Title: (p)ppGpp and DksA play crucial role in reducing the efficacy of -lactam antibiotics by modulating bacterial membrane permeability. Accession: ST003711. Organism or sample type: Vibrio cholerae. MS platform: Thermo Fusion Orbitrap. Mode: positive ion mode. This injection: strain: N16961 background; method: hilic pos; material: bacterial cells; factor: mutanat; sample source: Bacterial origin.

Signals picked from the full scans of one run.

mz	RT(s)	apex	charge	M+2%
414.8137	394	2.1e4	-	-
582.6947	394	2.1e4	-	-
230.0424	394	1.8e4	-	-
216.1707	394	1.7e4	-	-
290.1711	394	1.4e4	-	-
550.7467	394	1.3e4	-	-
702.6535	394	1.2e4	-	-
432.7856	394	1.0e4	-	-
115.0503	394	8.5e3	-	-
452.7696	394	8.4e3	-	-
116.0166	394	8.2e3	-	-
263.2493	394	8.1e3	-	-
268.9461	394	8.0e3	-	-
309.2273	394	7.6e3	-	-
384.8656	394	7.4e3	-	-
410.8038	394	7.1e3	-	-
718.6269	394	6.7e3	-	-
116.0819	394	6.7e3	-	-
486.7154	394	6.6e3	-	-
604.6764	394	5.8e3	-	-
125.1074	394	5.8e3	-	-
293.2880	395	3.5e4	-	-
164.1282	395	2.7e4	-	-
484.7175	395	1.9e4	-	-
142.9481	395	1.6e4	-	-
424.7149	395	1.2e4	-	-
254.1612	395	1.2e4	-	-
542.6762	395	1.0e4	-	-
292.8182	395	9.8e3	-	-
568.7186	395	9.7e3	-	-
115.0755	395	9.5e3	-	-
558.6501	395	9.0e3	-	-
392.7669	395	7.9e3	-	-
99.0806	395	7.8e3	-	-
520.6943	395	7.2e3	-	-
496.6499	395	6.9e3	-	-
640.6532	395	6.3e3	-	-
400.9415	395	6.0e3	-	-
215.2230	397	6.4e4	-	-
468.7435	397	2.3e4	-	-
386.7589	397	1.7e4	-	-
370.7849	397	1.6e4	-	-
186.1601	397	1.6e4	-	-
391.2844	397	1.3e4	-	-
498.6475	397	1.1e4	-	-
160.9202	397	9.7e3	-	-
232.9014	397	8.9e3	-	-
98.0714	397	7.3e3	-	-
504.7204	397	7.2e3	-	-
315.2531	397	6.8e3	-	-
195.1228	397	6.4e3	-	-
470.7417	397	6.2e3	-	-
136.0758	397	6.1e3	-	-
286.2378	397	6.0e3	-	-
272.8640	397	5.4e3	-	-
384.7613	399	2.6e4	-	-
422.7173	399	2.3e4	-	-
85.1013	399	1.8e4	-	-
322.7611	399	1.5e4	-	-
408.7409	399	1.5e4	-	-
259.2268	399	1.4e4	-	-
416.9153	399	1.3e4	-	-
298.0089	399	1.0e4	-	-
352.8135	399	1.0e4	-	-
355.0116	399	6.9e3	-	-
98.9755	399	5.9e3	-	-
126.0550	399	5.8e3	-	-
174.8865	399	5.7e3	-	-
526.7022	399	5.6e3	-	-
332.8108	401	2.9e4	-	-
406.7433	401	2.6e4	-	-
371.3157	401	1.9e4	-	-
316.8368	401	1.1e4	-	-
71.0857	401	1.1e4	-	-
482.6732	401	1.0e4	-	-
70.0653	401	1.0e4	-	-
242.0425	401	6.9e3	-	-
276.1959	401	6.7e3	-	-
82.0527	401	5.5e3	-	-
527.1585	403	2.9e4	-	-
487.1658	403	2.8e4	-	-
368.7874	403	2.7e4	-	-
325.1130	403	2.2e4	-	-
168.1496	403	2.1e4	-	-
679.0652	403	2.1e4	-	-
276.1555	403	1.1e4	-	-
251.2047	403	1.1e4	-	-
276.2534	403	9.3e3	-	-
434.3128	403	9.1e3	-	-
144.1019	403	8.6e3	-	-
187.1264	403	7.4e3	-	-
216.2264	403	7.1e3	-	-
443.1345	403	6.8e3	-	-
274.2741	403	6.1e3	-	-
141.0659	403	6.0e3	-	-
257.2476	403	5.4e3	-	-
419.3157	404	5.0e4	-	-
161.1285	404	2.2e4	-	-
418.2297	404	2.0e4	-	-
254.8365	404	1.7e4	-	-
178.0355	404	1.2e4	-	-
104.9924	404	1.1e4	-	-
264.2534	404	1.0e4	-	-
136.1050	404	7.9e3	-	-
213.2074	404	7.6e3	-	-
446.6969	404	6.0e3	-	-
256.8339	404	5.9e3	-	-
347.1926	406	4.1e4	-	-
100.0758	406	3.5e4	-	-
309.1082	406	3.4e4	-	-
344.7431	406	2.0e4	-	-
288.7820	406	2.0e4	-	-
198.8760	406	1.7e4	-	-
308.7844	406	1.3e4	-	-
334.8088	406	1.0e4	-	-
129.1387	406	8.3e3	-	-
290.8132	406	6.7e3	-	-
199.1917	406	6.4e3	-	-
309.2466	406	6.1e3	-	-
520.6293	406	5.9e3	-	-
268.8314	406	5.8e3	-	-
406.6965	406	5.7e3	-	-
199.0390	406	5.6e3	-	-
117.0911	408	7.5e4	-	-
163.1329	408	5.1e4	1	-
319.2843	408	3.8e4	-	-
180.9040	408	2.7e4	-	-
219.1340	408	2.1e4	-	-
306.7872	408	1.7e4	-	-
362.7144	408	1.6e4	-	-
247.2268	408	1.6e4	-	-
199.1693	408	1.5e4	-	-
445.1201	408	1.4e4	-	-
324.7584	408	1.2e4	-	-
328.7691	408	1.2e4	-	-
282.2217	408	1.1e4	-	-
205.0859	408	8.2e3	-	-
84.0809	408	8.0e3	-	-
199.2057	408	7.4e3	-	-
172.1526	408	6.6e3	-	-
221.1384	408	6.4e3	-	-
394.3469	408	6.1e3	-	-
75.0554	408	5.9e3	-	-
122.0894	408	5.9e3	-	-
518.6319	408	5.6e3	-	-
139.0754	408	5.5e3	-	-
117.1023	410	7.9e4	-	-
103.0755	410	5.6e4	-	-
270.8105	410	3.4e4	-	-
146.1652	410	1.7e4	-	-
194.1468	410	1.5e4	-	-
101.0598	410	1.3e4	-	-
107.0704	410	1.3e4	-	-
390.7694	410	1.3e4	-	-
330.7664	410	1.1e4	-	-
418.6758	410	8.0e3	-	-
366.7250	410	7.7e3	-	-
98.9190	410	7.6e3	-	-
464.7021	410	7.6e3	-	-
142.0350	410	7.3e3	-	-
466.6993	410	7.3e3	-	-
364.7120	410	7.1e3	-	-
111.1169	410	6.7e3	-	-
98.0714	410	6.4e3	-	-
372.3191	410	6.4e3	-	-
137.1074	410	6.1e3	-	-
544.6557	410	6.0e3	-	-
382.7170	410	5.9e3	-	-
290.7798	410	5.8e3	-	-
237.0904	411	6.6e4	-	-
463.1460	411	3.5e4	-	-
149.0234	411	2.9e4	-	-
271.1055	411	2.7e4	-	-
144.9275	411	1.9e4	-	-
96.9219	411	1.9e4	-	-
402.2713	411	1.8e4	-	-
272.8079	411	1.6e4	-	-
275.0462	411	1.5e4	-	-
217.1071	411	9.1e3	-	-
320.7167	411	8.6e3	-	-
274.8265	411	7.2e3	-	-
334.6934	411	7.0e3	-	-
322.7141	411	6.5e3	-	-
370.7667	411	6.4e3	-	-
236.1575	411	6.2e3	-	-
184.0455	411	5.7e3	-	-
537.1658	411	5.7e3	-	-
112.0758	411	5.3e3	-	-
121.0860	413	7.5e4	-	-
123.0554	413	2.1e4	-	-
346.7404	413	1.9e4	-	-
287.2217	413	1.4e4	-	-
297.2398	413	1.3e4	-	-
215.1254	413	1.2e4	-	-
260.7608	413	1.1e4	-	-
226.8208	413	1.1e4	-	-
139.1482	413	1.0e4	-	-
283.2244	413	9.2e3	-	-
480.6760	413	8.9e3	-	-
300.7534	413	6.8e3	-	-
402.7018	413	6.5e3	-	-
142.0863	413	5.3e3	-	-
705.1850	415	7.6e4	-	-
191.1026	415	7.3e4	-	-
279.1591	415	5.6e4	1	-
667.2293	415	3.9e4	-	-
217.1547	415	3.3e4	-	-
289.2738	415	2.2e4	-	-
129.1023	415	1.6e4	-	-
89.1075	415	1.2e4	-	-
186.8283	415	1.1e4	-	-
292.7926	415	1.1e4	-	-
175.1329	415	1.0e4	-	-
348.7381	415	8.6e3	-	-
246.7841	415	8.2e3	-	-
294.7899	415	7.8e3	-	-
89.0598	415	7.6e3	-	-
226.1802	415	6.9e3	-	-
180.1594	415	6.8e3	-	-
153.1274	415	6.7e3	-	-
133.0860	415	6.3e3	-	-
327.0082	415	6.0e3	-	-
128.0707	417	4.2e4	-	-
72.0809	417	2.0e4	-	-
360.7170	417	2.0e4	-	-
234.8339	417	1.8e4	-	-
277.2653	417	1.7e4	-	-
384.6963	417	1.7e4	-	-
382.6989	417	1.4e4	-	-
420.6730	417	1.1e4	-	-
302.7506	417	9.4e3	-	-
293.1748	417	8.6e3	-	-
320.2878	417	7.3e3	-	-
130.0863	417	6.1e3	-	-
173.0921	417	5.8e3	-	-
452.3220	417	5.7e3	-	-
114.0663	417	5.5e3	-	-
286.7844	418	3.5e4	-	-
464.1432	418	2.8e4	-	-
308.7665	418	2.6e4	-	-
304.2483	418	2.1e4	-	-
420.3190	418	1.7e4	-	-
400.6705	418	1.7e4	-	-
310.7639	418	1.6e4	-	-
262.7580	418	1.3e4	-	-
141.1638	418	1.1e4	-	-
436.6470	418	1.0e4	-	-
366.7307	418	8.8e3	-	-
408.7228	418	8.5e3	-	-
546.6535	418	7.5e3	-	-
188.8253	418	7.5e3	-	-
255.2431	418	6.5e3	-	-
306.3003	418	6.5e3	-	-
250.8653	418	5.8e3	-	-
99.1169	418	5.7e3	-	-
235.1904	418	5.7e3	-	-
324.7404	420	3.8e4	-	-
326.7380	420	2.8e4	-	-
242.7948	420	2.4e4	-	-
290.8004	420	2.3e4	-	-
372.7461	420	1.6e4	-	-
244.7920	420	1.5e4	-	-
196.9524	420	1.3e4	-	-
306.7743	422	8.2e4	-	-
350.7642	422	5.1e4	-	-
388.7201	422	5.1e4	-	-
638.7008	422	5.0e4	-	-
450.7204	422	4.3e4	-	-
308.7721	422	3.9e4	-	-
612.6767	422	3.9e4	-	-
576.7005	422	3.8e4	-	-
252.8057	422	3.7e4	-	-
390.7178	422	3.6e4	-	-
550.6765	422	3.6e4	-	-
614.6750	422	3.3e4	-	-
452.7182	422	3.1e4	-	-
652.6309	422	2.9e4	-	-
416.7420	422	2.8e4	-	-
169.0374	422	2.6e4	-	-
352.7618	422	2.3e4	-	-
453.1675	422	2.1e4	-	-
380.7070	422	1.6e4	-	-
316.7857	424	8.1e4	-	-
231.0994	424	7.6e4	-	-
476.7442	424	7.4e4	-	-
414.7439	424	5.8e4	-	-
234.8400	424	5.2e4	-	-
214.8499	424	4.5e4	-	-
378.7860	424	4.2e4	-	-
168.8622	424	3.9e4	-	-
370.7539	424	3.6e4	-	-
79.9899	424	3.6e4	-	-
278.8297	424	3.4e4	-	-
294.9294	424	3.1e4	-	-
289.1412	424	3.1e4	-	-
478.7421	424	3.0e4	-	-
448.7412	424	3.0e4	-	-
648.6534	424	2.6e4	-	-
676.6568	424	2.6e4	-	-
338.8320	424	2.5e4	-	-
512.7210	424	2.5e4	-	-
514.7002	424	2.1e4	-	-
450.7388	424	2.1e4	-	-
404.7511	424	2.1e4	-	-
116.8910	424	1.9e4	-	-
578.6987	424	1.6e4	-	-
438.7885	424	1.5e4	-	-
712.6335	424	1.5e4	-	-
329.1727	424	1.5e4	-	-
317.1151	424	1.4e4	-	-
514.7183	424	1.1e4	-	-
428.7958	426	8.5e4	-	-
140.9364	426	8.2e4	-	-
124.9227	426	8.1e4	-	-
474.7650	426	7.9e4	-	-
266.8392	426	7.6e4	-	-
276.8505	426	7.5e4	-	-
114.8939	426	6.7e4	-	-
432.8511	426	6.3e4	-	-
376.8067	426	6.3e4	-	-
376.8256	426	5.9e4	-	-
304.8629	426	5.8e4	-	-
138.9195	426	5.7e4	-	-
294.8799	426	4.6e4	-	-
350.7826	426	4.6e4	-	-
414.7624	426	4.5e4	-	-
336.8716	426	4.4e4	-	-
194.9047	426	4.2e4	-	-
322.8747	426	4.0e4	-	-
336.8527	426	3.8e4	-	-
268.8367	426	3.8e4	-	-
210.8727	426	3.6e4	-	-
360.8123	426	3.6e4	-	-
458.7894	426	3.0e4	-	-
674.6775	426	2.9e4	-	-
483.0759	426	2.8e4	-	-
616.7874	426	2.8e4	-	-
710.6543	426	1.6e4	-	-
414.2154	426	1.3e4	-	-
610.8515	427	3.9e4	-	-
552.8094	427	3.6e4	-	-
357.2403	427	1.5e4	-	-
668.8947	433	7.7e4	-	-
142.9481	433	7.3e4	-	-
542.9275	433	7.2e4	-	-
202.9435	433	7.0e4	-	-
586.8913	433	7.0e4	-	-
438.9164	433	5.7e4	-	-
624.9308	433	5.3e4	-	-
514.9247	434	8.6e4	-	-
728.9156	434	8.1e4	-	-
810.9188	434	7.6e4	-	-
502.9402	434	7.6e4	-	-
646.9128	434	6.5e4	-	-
246.9331	434	6.5e4	-	-
686.4358	434	5.8e4	-	-
719.9284	434	4.3e4	-	-
602.9225	434	3.9e4	-	-
162.9510	434	3.8e4	-	-
630.9175	434	3.4e4	-	-
82.9450	434	3.3e4	-	-
748.9491	436	7.6e4	-	-
842.9357	436	7.3e4	-	-
727.4384	436	7.0e4	2	-
492.9426	436	5.6e4	-	-
861.9216	436	5.5e4	-	-
608.9501	436	5.4e4	-	-
743.9355	436	4.7e4	-	-
712.9203	436	4.4e4	-	-
322.9703	436	4.2e4	-	-
768.4394	436	4.1e4	-	-
645.4347	436	3.7e4	-	-
931.9449	438	8.7e4	-	-
742.9671	438	8.5e4	-	-
830.9519	438	7.9e4	-	-
349.2608	438	7.7e4	-	-
352.7556	438	7.6e4	-	-
432.9218	438	7.4e4	-	-
486.9767	438	7.2e4	-	-
567.9489	438	6.6e4	-	-
543.9417	438	6.4e4	-	-
871.9541	438	6.4e4	-	-
924.9388	438	6.0e4	-	-
912.9551	438	5.9e4	-	-
961.4667	438	5.6e4	-	-
819.4735	438	5.5e4	-	-
809.4416	438	5.3e4	-	-
731.9563	438	5.0e4	-	-
850.4423	438	4.8e4	-	-
758.9815	438	4.7e4	-	-
187.0197	438	4.6e4	-	-
104.9817	438	4.6e4	-	-
532.4630	438	4.4e4	-	-
932.4454	438	3.8e4	-	-
328.9362	438	3.8e4	-	-
104.9792	439	8.3e4	-	-
637.9710	439	8.2e4	-	-
568.9796	439	6.9e4	-	-
719.9742	439	6.5e4	-	-
920.4656	439	6.4e4	-	-
